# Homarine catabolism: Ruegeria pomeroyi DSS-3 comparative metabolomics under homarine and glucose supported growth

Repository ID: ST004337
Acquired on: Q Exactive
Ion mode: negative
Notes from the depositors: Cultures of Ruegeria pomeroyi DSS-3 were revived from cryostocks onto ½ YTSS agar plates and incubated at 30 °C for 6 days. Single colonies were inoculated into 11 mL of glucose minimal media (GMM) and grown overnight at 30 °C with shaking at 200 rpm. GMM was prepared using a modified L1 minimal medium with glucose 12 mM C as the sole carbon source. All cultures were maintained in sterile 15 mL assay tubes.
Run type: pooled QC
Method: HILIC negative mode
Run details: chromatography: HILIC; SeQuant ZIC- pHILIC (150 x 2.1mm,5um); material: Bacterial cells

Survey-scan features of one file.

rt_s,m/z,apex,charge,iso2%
512,161.0823,3.9e4,-,-
513,364.8890,1.5e5,1,57
513,67.0289,7.0e4,-,-
513,149.0458,5.8e4,-,-
513,346.8786,4.8e4,-,-
513,113.0345,3.8e4,-,-
514,289.9085,6.3e4,-,-
515,288.9089,3.8e5,-,-
515,61.0169,1.1e5,-,-
515,268.9014,7.5e4,-,-
515,230.9162,5.4e4,-,-
515,290.9060,4.0e4,-,-
517,123.9009,6.3e4,-,-
518,170.8324,9.7e4,-,-
518,88.9868,5.3e4,-,-
518,61.0268,4.8e4,-,-
518,157.0113,4.7e4,-,-
519,61.0012,1.7e5,-,-
519,168.8354,7.0e4,-,-
519,173.8280,5.6e4,-,-
519,226.8397,4.5e4,-,-
519,133.0396,4.0e4,-,-
520,92.9267,3.1e5,-,-
521,293.1144,8.0e4,-,-
522,98.9655,3.1e5,-,-
523,116.0705,4.3e4,-,-
524,80.9156,3.5e5,-,-
524,163.0616,3.3e5,-,-
524,148.0507,3.2e5,-,-
524,136.0506,3.0e5,-,-
524,122.0349,3.0e5,-,-
524,78.9176,2.9e5,-,-
524,131.0353,2.8e5,-,-
524,133.0509,2.6e5,-,-
524,171.0667,2.4e5,-,-
524,159.0667,2.0e5,-,-
524,108.0191,1.8e5,-,-
524,150.0663,1.8e5,-,-
524,175.0616,1.8e5,-,-
524,162.0664,1.7e5,-,-
524,147.0667,1.7e5,-,-
524,95.0238,1.6e5,-,-
524,186.0777,1.5e5,-,-
524,177.0773,1.4e5,-,-
524,135.0665,1.3e5,-,-
524,90.9701,9.9e4,-,-
524,149.0459,8.9e4,-,-
524,67.0289,8.5e4,-,-
524,161.0455,8.4e4,-,-
524,152.0456,8.1e4,-,-
524,127.0502,7.6e4,-,-
524,151.0252,6.4e4,-,-
524,113.0345,6.1e4,-,-
524,123.0188,6.0e4,-,-
524,174.0775,5.8e4,-,-
524,126.0297,5.4e4,-,-
524,184.0618,5.2e4,-,-
524,138.0298,4.8e4,-,-
524,135.0553,3.8e4,-,-
525,94.9238,3.0e5,-,-
527,164.0344,5.5e4,-,-
527,136.0118,4.4e4,-,-
528,259.1298,2.9e5,1,-
528,172.8296,5.4e4,-,-
528,306.9305,3.8e4,-,-
529,189.0771,9.5e4,-,-
529,124.1207,7.2e4,-,-
529,304.9334,4.6e4,-,-
530,328.1684,1.4e5,-,-
530,189.0155,6.0e4,-,-
531,329.1525,6.6e4,-,-
531,238.1275,5.2e4,-,-
531,268.9014,4.4e4,-,-
531,212.9353,4.1e4,-,-
532,150.0299,3.8e4,-,-
532,247.0604,3.8e4,-,-
533,147.0666,1.2e5,-,-
534,169.0974,7.5e4,-,-
534,210.9377,6.5e4,-,-
534,72.0078,4.0e4,-,-
535,157.0510,1.9e5,-,-
535,105.0446,1.8e5,-,-
535,118.0399,1.8e5,-,-
535,146.0713,8.4e4,-,-
535,210.0780,5.8e4,-,-
535,201.0773,5.8e4,-,-
535,133.0590,5.7e4,-,-
535,120.0192,5.2e4,-,-
535,89.0133,5.1e4,-,-
535,216.0882,5.0e4,-,-
535,185.0823,4.6e4,-,-
535,164.0456,4.6e4,-,-
535,330.1656,4.5e4,-,-
535,152.0343,4.3e4,-,-
535,203.0930,4.2e4,-,-
535,183.0669,4.2e4,-,-
535,158.0463,4.0e4,-,-
535,191.0567,3.9e4,-,-
536,107.0432,1.6e5,-,-
536,186.0778,1.5e5,-,-
536,188.0921,1.4e5,-,-
536,144.0556,9.2e4,-,-
536,90.0085,8.3e4,-,-
536,172.0620,8.0e4,-,-
536,162.0776,4.9e4,-,-
536,133.0396,4.7e4,-,-
537,187.0968,1.0e5,-,-
538,159.0667,2.0e5,-,-
538,136.8906,2.0e5,-,-
538,93.0082,9.0e4,-,-
538,116.0242,7.8e4,-,-
538,160.0618,7.1e4,-,-
538,160.0506,6.5e4,-,-
538,134.0713,5.6e4,-,-
538,225.0890,4.8e4,-,-
538,132.8991,4.3e4,-,-
538,157.9073,4.0e4,-,-
539,155.9102,6.5e4,-,-
540,131.0353,2.0e5,-,-
541,76.9868,4.0e4,-,-
545,130.9951,1.4e5,-,-
545,132.8667,4.3e5,-,-
545,121.0508,4.0e5,-,-
545,66.0085,3.2e5,-,-
545,134.8640,2.0e5,-,-
545,80.9155,1.9e5,-,-
545,112.9980,1.5e5,-,-
545,96.9588,1.4e5,-,-
545,72.9917,1.3e5,-,-
545,84.0190,1.1e5,-,-
545,88.9867,1.0e5,-,-
545,108.9007,9.8e4,-,-
545,111.0187,9.7e4,-,-
545,135.0664,9.6e4,-,-
545,136.8618,9.5e4,-,-
545,146.8657,9.0e4,-,-
545,366.8862,7.9e4,-,-
545,166.0612,5.9e4,-,-
545,226.8330,5.7e4,-,-
545,200.0936,4.7e4,-,-
545,123.9201,4.5e4,-,-
545,191.0931,4.4e4,-,-
545,126.0297,4.2e4,-,-
545,260.9180,3.9e4,-,-
546,61.0167,9.4e4,-,-
548,112.9844,3.0e5,-,-
549,134.8935,4.1e5,-,-
549,61.0011,1.0e5,-,-
550,210.9376,5.9e4,-,-
551,332.9157,3.1e5,-,-
551,88.0027,3.0e5,-,-
551,406.9022,4.4e4,-,-
554,161.0820,4.6e4,-,-
554,150.0299,4.2e4,-,-
554,104.0241,3.9e4,-,-
554,162.0776,3.9e4,-,-
555,92.0242,2.3e5,-,-
555,131.0353,1.8e5,-,-
555,248.0538,1.7e5,-,-
555,159.0667,1.4e5,-,-
555,107.0239,1.2e5,-,-
555,66.0085,1.1e5,-,-
555,108.0191,7.8e4,-,-
555,144.0557,6.8e4,-,-
555,67.0289,5.6e4,-,-
555,172.0275,5.2e4,-,-
556,331.9188,1.7e5,-,-
557,89.9684,5.2e4,-,-
558,329.9225,1.8e5,-,-
558,142.9718,8.2e4,-,-
558,87.9713,6.3e4,-,-
559,140.9748,9.3e4,-,-
559,193.9785,4.3e4,-,-
560,95.9789,3.6e5,-,-
560,198.9537,5.5e4,-,-
560,289.1042,5.0e4,-,-
561,130.9951,1.1e5,-,-
561,195.9755,5.7e4,-,-
561,90.0085,5.3e4,-,-
561,154.0169,4.5e4,-,-
562,68.9945,5.9e4,-,-
563,196.0643,1.0e5,-,-
563,115.0865,5.5e4,-,-
563,98.9727,5.1e4,-,-
563,318.0610,4.1e4,-,-
564,72.9419,3.4e5,-,-
564,128.0342,2.2e5,-,-
564,277.0863,8.9e4,-,-
564,97.9719,6.2e4,-,-
565,195.0536,2.9e5,-,-
565,130.9950,1.3e5,-,-
565,276.9315,1.0e5,-,-
565,74.9389,7.2e4,-,-
565,217.0356,5.7e4,-,-
565,84.9894,5.1e4,-,-
565,414.8756,4.2e4,-,-
566,197.0506,9.2e4,-,-
566,110.8978,6.8e4,-,-
566,210.9376,6.5e4,-,-
566,132.9922,3.9e4,-,-
